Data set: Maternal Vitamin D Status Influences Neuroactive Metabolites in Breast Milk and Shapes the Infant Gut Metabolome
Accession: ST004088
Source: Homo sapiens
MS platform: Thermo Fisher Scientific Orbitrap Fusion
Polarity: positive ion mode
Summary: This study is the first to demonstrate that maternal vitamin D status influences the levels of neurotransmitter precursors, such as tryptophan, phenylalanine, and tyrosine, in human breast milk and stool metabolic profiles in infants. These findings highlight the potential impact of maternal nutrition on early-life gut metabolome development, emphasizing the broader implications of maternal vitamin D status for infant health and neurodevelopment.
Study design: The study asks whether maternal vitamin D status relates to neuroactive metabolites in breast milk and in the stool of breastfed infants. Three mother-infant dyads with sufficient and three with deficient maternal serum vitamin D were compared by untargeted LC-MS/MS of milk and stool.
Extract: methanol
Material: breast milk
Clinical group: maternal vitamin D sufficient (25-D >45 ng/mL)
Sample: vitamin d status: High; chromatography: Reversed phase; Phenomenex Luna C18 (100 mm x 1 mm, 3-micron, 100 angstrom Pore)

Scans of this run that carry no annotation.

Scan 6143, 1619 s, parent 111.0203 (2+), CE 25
69.045/100%
97.010/38%
108.518/32%
99.512/26%
115.964/26%
111.020/18%
106.015/15%
202.078/12%
133.975/9%
100.011/9%
173.544/9%
120.026/8%
88.503/7%
113.964/6%

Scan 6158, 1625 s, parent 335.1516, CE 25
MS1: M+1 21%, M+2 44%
202.078/100%
189.006/86%
225.042/68%
203.021/51%
174.990/49%
97.101/33%
199.953/33%
296.071/32%
198.006/30%
185.012/30%
73.968/27%
99.004/26%
62.955/26%

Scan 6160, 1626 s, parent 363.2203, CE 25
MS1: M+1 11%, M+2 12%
363.220/100%
227.022/81%
229.001/58%
211.027/45%
247.012/20%
213.007/18%
252.018/16%
250.038/14%
197.012/13%
281.105/11%
228.022/11%
230.002/7%
297.101/6%
236.022/6%

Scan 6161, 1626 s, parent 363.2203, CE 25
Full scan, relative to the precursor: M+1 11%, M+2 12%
227.022/100%
229.001/90%
363.220/67%
211.027/53%
213.007/34%
228.022/33%
230.001/28%
197.012/17%
212.027/15%
281.105/13%
229.019/13%
230.999/12%
297.100/10%
247.012/8%

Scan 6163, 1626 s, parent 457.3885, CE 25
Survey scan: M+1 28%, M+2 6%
202.078/100%
171.014/90%
88.076/51%
392.308/33%

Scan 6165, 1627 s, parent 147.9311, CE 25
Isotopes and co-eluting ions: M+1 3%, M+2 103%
123.964/100%
64.927/30%
105.954/9%
101.060/7%
124.967/5%

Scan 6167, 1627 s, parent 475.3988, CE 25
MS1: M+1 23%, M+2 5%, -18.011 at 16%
171.014/100%
475.399/34%
239.113/31%
194.030/25%
155.019/17%
391.306/12%
262.129/8%
223.118/7%
172.014/6%
178.035/5%
407.300/5%

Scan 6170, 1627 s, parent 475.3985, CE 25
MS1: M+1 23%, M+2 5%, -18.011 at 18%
171.014/100%
475.400/84%
239.113/29%
194.030/26%
155.019/18%
172.014/15%
391.306/10%
173.011/9%
240.114/8%
392.308/7%
262.129/7%
223.118/5%
178.035/4%

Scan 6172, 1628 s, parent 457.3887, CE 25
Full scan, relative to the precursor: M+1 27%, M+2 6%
202.078/100%
171.014/91%
88.076/70%
402.288/43%
101.884/33%
454.836/32%
89.059/32%
85.877/32%
194.101/31%
394.413/29%
143.122/29%
81.103/28%
431.695/28%
150.847/27%

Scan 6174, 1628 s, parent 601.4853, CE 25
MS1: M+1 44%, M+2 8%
601.485/100%
229.001/35%
213.007/12%
247.012/12%
214.986/11%
252.017/9%
281.106/7%
267.090/7%
197.012/7%
232.996/6%
283.085/4%
297.100/4%
230.001/4%
198.991/4%

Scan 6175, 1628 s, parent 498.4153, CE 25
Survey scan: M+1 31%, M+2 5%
171.014/100%
475.399/91%
476.401/29%
153.003/28%
239.113/24%
155.019/18%
391.306/13%
457.389/12%
221.102/12%
223.118/7%
172.014/6%
194.030/5%
298.274/5%
270.243/5%

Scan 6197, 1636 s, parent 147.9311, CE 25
123.964/100%
64.927/35%
105.954/10%

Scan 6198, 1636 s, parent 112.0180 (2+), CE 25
88.004/100%
89.002/50%
97.010/49%
115.964/44%
202.078/34%
99.512/28%
100.510/27%
88.503/27%
117.960/27%
98.007/19%
135.970/18%
133.974/16%
116.972/14%
150.946/13%

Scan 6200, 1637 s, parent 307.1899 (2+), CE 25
202.078/100%
171.014/88%
239.113/66%
229.580/40%
217.188/32%
259.412/28%
78.451/28%
94.856/27%
76.101/26%

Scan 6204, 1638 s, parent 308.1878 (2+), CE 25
202.078/100%
150.932/50%
171.014/44%
239.114/34%
173.544/34%
85.089/33%
105.260/31%
128.269/30%
112.685/28%
164.511/28%
366.224/28%
150.174/27%
141.611/26%
411.017/26%

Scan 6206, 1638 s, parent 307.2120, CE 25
202.078/100%
171.014/91%
307.212/68%
239.113/42%
279.732/36%
116.098/33%
69.075/33%
122.885/33%
167.159/32%
285.229/31%
101.113/30%
103.968/30%
58.947/30%

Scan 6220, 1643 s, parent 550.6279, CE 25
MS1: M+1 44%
550.628/100%
202.078/1%

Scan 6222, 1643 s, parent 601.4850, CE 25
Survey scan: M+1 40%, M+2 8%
601.485/100%
229.001/32%
247.012/11%
213.007/11%
214.986/9%
252.018/9%
281.105/8%
197.012/6%
267.090/6%
232.996/6%
283.085/5%
297.100/5%
238.002/4%
230.001/4%

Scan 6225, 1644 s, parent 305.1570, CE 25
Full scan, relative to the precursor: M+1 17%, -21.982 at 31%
305.157/100%
202.078/12%
150.936/4%
161.155/4%

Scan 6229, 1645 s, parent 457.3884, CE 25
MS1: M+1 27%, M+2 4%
202.078/100%
171.014/79%
88.076/50%
364.350/29%
75.880/28%
370.189/27%
307.870/27%
271.707/26%
173.879/25%

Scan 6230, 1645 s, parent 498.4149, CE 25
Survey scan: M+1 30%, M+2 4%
475.399/100%
171.014/84%
476.401/31%
153.003/24%
239.113/23%
457.389/16%
155.019/15%
391.305/15%
221.102/13%
223.118/8%
298.274/6%
270.243/6%
172.014/5%
458.391/5%

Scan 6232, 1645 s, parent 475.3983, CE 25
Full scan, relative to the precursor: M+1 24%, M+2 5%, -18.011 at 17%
475.400/100%
171.014/52%
239.113/17%
194.030/12%
155.019/8%
391.306/8%
262.129/4%
457.390/4%
223.118/3%
178.035/3%
172.014/3%
407.300/2%
434.300/2%

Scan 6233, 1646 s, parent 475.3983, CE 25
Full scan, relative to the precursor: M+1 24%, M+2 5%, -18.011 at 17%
475.400/100%
171.014/66%
239.113/23%
458.392/19%
153.003/15%
457.389/14%
391.306/13%
155.019/12%
172.014/11%
221.102/10%
240.114/8%
392.308/8%
223.118/7%
173.011/5%

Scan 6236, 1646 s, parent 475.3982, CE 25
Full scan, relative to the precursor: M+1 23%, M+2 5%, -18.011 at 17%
171.014/100%
173.011/62%
172.014/41%
239.113/35%
240.114/32%
241.110/29%
392.308/24%
393.305/23%
155.019/22%
194.030/20%
202.078/14%
195.029/13%
196.027/12%
262.129/11%

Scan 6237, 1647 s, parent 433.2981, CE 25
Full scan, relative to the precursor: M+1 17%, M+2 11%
393.297/100%
433.298/33%
229.001/10%
281.106/4%

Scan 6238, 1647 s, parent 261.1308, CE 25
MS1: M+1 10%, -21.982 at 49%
261.131/100%
202.078/6%
171.014/5%
239.113/3%
150.932/3%
153.004/2%
258.875/2%
238.944/2%
111.044/2%
91.092/2%
150.922/2%
150.942/2%
93.910/2%
243.250/2%

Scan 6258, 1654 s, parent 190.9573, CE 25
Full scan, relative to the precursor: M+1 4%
108.904/100%
149.931/51%
167.941/9%
149.023/7%
190.957/7%

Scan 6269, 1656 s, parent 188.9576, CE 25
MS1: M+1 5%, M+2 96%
106.904/100%
147.931/48%
165.942/11%
188.958/10%

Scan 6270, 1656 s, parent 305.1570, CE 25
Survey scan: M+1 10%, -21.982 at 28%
305.157/100%
202.078/12%
150.933/6%
150.940/5%
96.009/3%
67.983/3%

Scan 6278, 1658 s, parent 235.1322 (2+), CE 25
202.078/100%
195.087/82%
150.933/47%
173.544/35%
380.228/31%
188.092/30%
116.619/30%
179.107/29%
70.637/28%
114.871/28%
118.125/27%
140.121/27%
73.614/26%
150.947/26%
